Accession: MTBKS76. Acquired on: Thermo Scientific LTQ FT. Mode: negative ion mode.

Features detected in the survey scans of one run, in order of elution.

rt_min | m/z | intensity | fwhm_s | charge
42.70 | 409.890 | 8.4e2 | 29 | -
42.70 | 857.317 | 7.3e2 | 33 | -
42.74 | 515.120 | 2.2e3 | 16 | -
42.74 | 699.134 | 1.3e3 | 18 | -
42.74 | 1178.435 | 1.2e3 | 112 | -
42.74 | 962.502 | 1.2e3 | 143 | -
42.74 | 1011.304 | 1.1e3 | 114 | -
42.78 | 583.276 | 1.2e3 | 15 | -
42.86 | 805.331 | 7.4e3 | 15 | 1
42.86 | 851.337 | 5.8e3 | 17 | 1
42.86 | 873.319 | 1.9e3 | 12 | 1
42.90 | 1042.647 | 1.9e3 | 301 | 1
42.95 | 304.113 | 2.6e3 | 313 | 1
42.95 | 573.292 | 2.2e3 | 7 | -
42.99 | 785.294 | 1.3e3 | 10 | -
43.03 | 386.161 | 5.4e3 | 16 | -
43.03 | 563.234 | 5.3e3 | 15 | 1
43.03 | 607.237 | 2.0e3 | 9 | -
43.03 | 834.364 | 1.7e3 | 158 | -
43.03 | 432.166 | 1.4e3 | 12 | -
43.07 | 539.249 | 9.2e3 | 15 | -
43.07 | 160.957 | 7.8e3 | 188 | -
43.07 | 790.354 | 2.1e3 | 7 | -
43.10 | 570.069 | 5.6e3 | 1120 | -
43.10 | 577.286 | 1.6e3 | 14 | -
43.10 | 867.297 | 1.5e3 | 14 | -
43.16 | 1470.610 | 8.3e3 | 14 | 1
43.16 | 1470.281 | 6.7e3 | 20 | 1
43.16 | 1049.293 | 4.2e3 | 858 | -
43.16 | 1462.278 | 2.8e3 | 20 | -
43.22 | 527.249 | 7.6e3 | 17 | -
43.25 | 697.213 | 5.9e3 | 1121 | 1
43.25 | 1470.944 | 5.6e3 | 14 | -
43.25 | 1462.940 | 4.8e3 | 26 | -
43.28 | 944.320 | 4.1e3 | 1118 | -
43.31 | 1463.276 | 2.1e3 | 32 | -
43.37 | 865.300 | 3.7e3 | 1017 | -
43.44 | 631.296 | 6.1e3 | 10 | -
43.44 | 162.954 | 5.3e3 | 246 | -
43.44 | 1041.643 | 3.1e3 | 1110 | -
